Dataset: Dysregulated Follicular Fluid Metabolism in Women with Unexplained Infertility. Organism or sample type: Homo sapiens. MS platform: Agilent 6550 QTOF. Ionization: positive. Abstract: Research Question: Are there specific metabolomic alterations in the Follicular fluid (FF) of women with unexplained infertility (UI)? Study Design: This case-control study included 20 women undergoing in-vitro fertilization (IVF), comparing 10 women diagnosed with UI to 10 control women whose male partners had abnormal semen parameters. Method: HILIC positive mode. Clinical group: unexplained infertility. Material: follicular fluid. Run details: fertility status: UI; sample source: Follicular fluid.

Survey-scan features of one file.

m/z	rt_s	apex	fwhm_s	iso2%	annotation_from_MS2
663.451	59	1.6e6	10	10
494.564	59	5.4e5	10	-
872.766	59	4.2e5	10	-
522.594	59	4.0e5	10	-
466.532	59	1.9e5	10	-
898.781	59	1.9e5	10	-
369.349	59	1.3e5	10	-
896.765	59	1.0e5	10	-
607.387	59	6.9e4	10	-
680.476	59	5.1e4	13	-
368.422	59	4.2e4	13	-
304.298	59	3.9e4	13	-
874.782	61	6.1e5	12	-
876.795	61	3.0e5	15	12
568.293	61	1.7e5	8	-
900.795	61	1.6e5	12	-	C57H106NO6+
430.241	61	1.5e5	12	-
848.764	61	8.7e4	12	-
722.502	61	7.4e4	12	-
902.809	61	7.0e4	15	-
601.514	61	3.7e4	12	-
850.778	61	3.4e4	15	-
352.152	61	3.1e4	10	-
658.504	61	2.5e4	15	-
570.452	61	2.3e4	15	-
702.529	61	2.3e4	10	-
854.577	61	2.0e4	13	-
746.555	61	1.9e4	10	-
376.258	64	6.7e6	10	3
139.122	64	1.0e6	11	-
393.284	64	9.1e5	10	-
984.528	64	2.6e5	8	-
434.310	64	1.9e5	10	-
634.446	64	8.3e4	10	-
678.474	64	6.8e4	10	-
620.432	64	4.6e4	10	-
766.526	64	4.6e4	10	-
576.406	64	4.5e4	10	-
752.510	64	4.4e4	10	-
599.385	64	4.3e4	18	-
751.507	64	3.7e4	15	-
532.381	64	3.4e4	15	-
708.484	64	3.3e4	10	-
614.478	64	2.6e4	15	-
220.168	64	2.2e4	11	-
286.141	64	1.9e4	11	-
488.353	64	1.9e4	10	-
258.148	67	4.9e6	11	-
609.278	67	4.8e6	11	7	Reserpine, C33H40N2O9 [M+H]+
633.398	67	4.1e5	11	-
191.178	67	4.1e5	11	-	C14H23+
420.330	67	3.2e5	11	-
135.116	67	2.6e5	11	-	C10H15+
316.210	67	2.1e5	11	-
341.266	67	1.9e5	11	-
119.084	67	1.6e5	11	-
151.095	67	1.4e5	11	-
158.116	67	1.3e5	8	-
209.188	67	1.1e5	11	-
635.411	67	1.0e5	8	-
464.355	67	6.6e4	11	-
105.069	67	6.4e4	11	-
381.258	67	6.3e4	11	-
253.214	67	5.4e4	11	-
195.121	67	4.8e4	18	-
149.131	67	4.4e4	11	-
121.100	67	4.2e4	11	-
332.277	67	3.9e4	11	-
297.240	67	3.8e4	11	-
115.053	67	3.3e4	32	-
133.084	67	2.8e4	11	-
107.084	67	2.6e4	11	-
260.163	69	1.3e6	11	2	C16H22NO2+
415.210	69	4.8e5	8	-
132.101	69	3.7e5	8	-
485.355	69	1.6e5	8	-
292.190	69	7.6e4	8	-
142.158	69	4.7e4	8	-
476.303	69	3.8e4	12	-
520.329	69	3.7e4	8	-
564.355	69	3.4e4	8	-
432.277	69	3.3e4	15	-
272.183	69	2.9e4	8	-
608.382	69	2.9e4	11	-
158.095	69	2.8e4	8	-
254.116	69	2.6e4	8	-
652.406	69	2.5e4	8	-
521.332	69	2.3e4	8	-
806.566	72	7.1e5	12	-	C46H80NO8P [M+H]+
834.596	72	2.0e5	12	-	C48H85NO8P+
794.601	72	1.8e5	12	-	PC O-38:5, C46H84NO7P [M+H]+
836.610	72	1.4e5	12	-
766.570	72	1.2e5	12	-
792.584	72	4.5e4	12	-
822.629	72	2.8e4	12	-
820.613	72	2.4e4	12	-
388.251	72	2.2e4	23	-
758.566	75	3.7e6	12	-
782.566	75	2.1e6	12	-
786.597	75	1.8e6	12	23
